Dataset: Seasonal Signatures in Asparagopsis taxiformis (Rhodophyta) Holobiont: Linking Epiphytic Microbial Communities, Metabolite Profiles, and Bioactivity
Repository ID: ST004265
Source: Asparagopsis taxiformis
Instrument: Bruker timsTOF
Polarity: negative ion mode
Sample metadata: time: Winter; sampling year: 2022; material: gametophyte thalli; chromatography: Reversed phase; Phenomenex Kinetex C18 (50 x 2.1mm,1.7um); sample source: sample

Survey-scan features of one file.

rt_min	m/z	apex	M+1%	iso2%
7.78	750.9067	1.7e3	-	-
7.78	794.8566	1.4e3	-	-
7.78	884.8516	1.3e3	-	-
7.80	864.8906	1.7e3	-	-
7.82	263.1657	3.4e3	-	-
7.82	809.9508	1.6e3	-	-
7.82	221.1548	1.3e3	-	-
7.84	447.1386	2.4e3	-	-
7.84	240.7516	1.2e3	-	-
7.86	611.0111	2.5e3	-	-
7.86	630.9959	1.8e3	-	-
7.86	352.2864	1.4e3	-	-
7.88	526.9483	3.5e3	-	-
7.88	785.9327	1.5e3	-	-
7.88	332.7283	1.3e3	-	-
7.88	244.8750	1.1e3	-	-
7.95	367.1633	1.4e3	-	-
8.01	493.3288	2.8e3	-	-
8.01	160.8431	2.3e3	-	-
8.01	619.2699	1.9e3	-	-
8.01	595.3073	1.7e3	-	-
8.03	638.5136	2.9e3	-	-
8.05	242.7903	3.3e3	-	-
8.07	443.3029	1.3e3	-	-
8.09	778.9202	1.5e3	-	-
8.11	776.9209	3.3e3	-	-
8.11	740.9449	3.0e3	-	-
8.11	240.7925	2.9e3	-	-
8.11	571.2583	2.1e3	-	-
8.11	868.8576	1.6e3	-	-
8.11	553.2980	1.6e3	-	-
8.11	253.0933	1.6e3	-	-
8.11	738.9578	1.3e3	-	-
8.13	286.7401	2.6e3	-	-
8.13	549.2818	2.2e3	-	-
8.17	433.6868	2.7e3	-	-
8.17	489.1872	1.2e3	-	-
8.20	624.4979	2.8e3	-	-
8.20	622.4999	2.1e3	-	-
8.20	626.4964	1.9e3	-	-
8.20	194.9063	1.4e3	-	-
8.22	487.1895	1.3e3	-	-
8.24	768.8726	3.3e3	-	-
8.24	876.8833	2.3e3	-	-
8.24	734.8934	1.8e3	-	-
8.26	639.0242	3.4e3	-	-
8.26	770.8699	2.1e3	-	-
8.26	469.2362	1.8e3	-	-
8.26	860.8079	1.6e3	-	-
8.26	166.8976	1.4e3	-	-
8.28	221.1545	1.3e3	-	-
8.33	443.1418	2.4e3	-	-
8.37	449.0984	3.0e3	-	-
8.37	320.8958	2.8e3	-	-
8.37	345.2834	1.6e3	-	-
8.37	332.7285	1.4e3	-	-
8.39	796.9474	1.7e3	-	-
8.39	537.1667	1.6e3	-	-
8.41	210.8876	2.7e3	-	-
8.41	499.1936	1.7e3	-	-
8.43	862.8402	2.4e3	-	-
8.43	824.8660	2.1e3	-	-
8.43	860.8393	2.0e3	-	-
8.43	238.7537	1.3e3	-	-
8.43	186.8606	1.2e3	-	-
8.43	166.8978	1.2e3	-	-
8.45	826.8639	2.0e3	-	-
8.45	780.9160	1.6e3	-	-
8.47	511.3276	2.1e3	-	-
8.47	742.9604	2.1e3	-	-
8.47	134.9733	1.8e3	-	-
8.47	778.9364	1.7e3	-	-
8.47	208.9084	1.7e3	-	-
8.47	760.9706	1.5e3	-	-
8.47	744.9403	1.3e3	-	-
8.50	846.8440	2.5e3	-	-
8.50	844.8472	1.8e3	-	-
8.50	952.7769	1.6e3	-	-
8.50	160.8430	1.5e3	-	-
8.53	302.2209	2.5e3	-	-
8.53	269.2128	1.8e3	-	-
8.53	954.7748	1.6e3	-	-
8.53	754.9076	1.3e3	-	-
8.55	918.8568	2.2e3	-	-
8.57	239.2020	2.7e3	-	-
8.57	369.2808	1.3e3	-	-
8.57	411.2582	1.3e3	-	-
8.59	909.8307	2.7e3	-	-
8.59	932.8717	2.6e3	-	-
8.59	343.2677	2.4e3	-	-
8.59	138.8753	1.6e3	-	-
8.61	329.2131	3.2e3	-	-
8.61	430.2495	1.5e3	-	-
8.61	174.8414	1.5e3	-	-
8.63	506.8586	2.5e3	-	-
8.63	504.8616	2.5e3	-	-
8.65	170.8454	1.2e3	-	-
8.66	801.9010	3.0e3	-	-
8.66	365.2186	2.1e3	-	-
8.66	803.8980	2.0e3	-	-
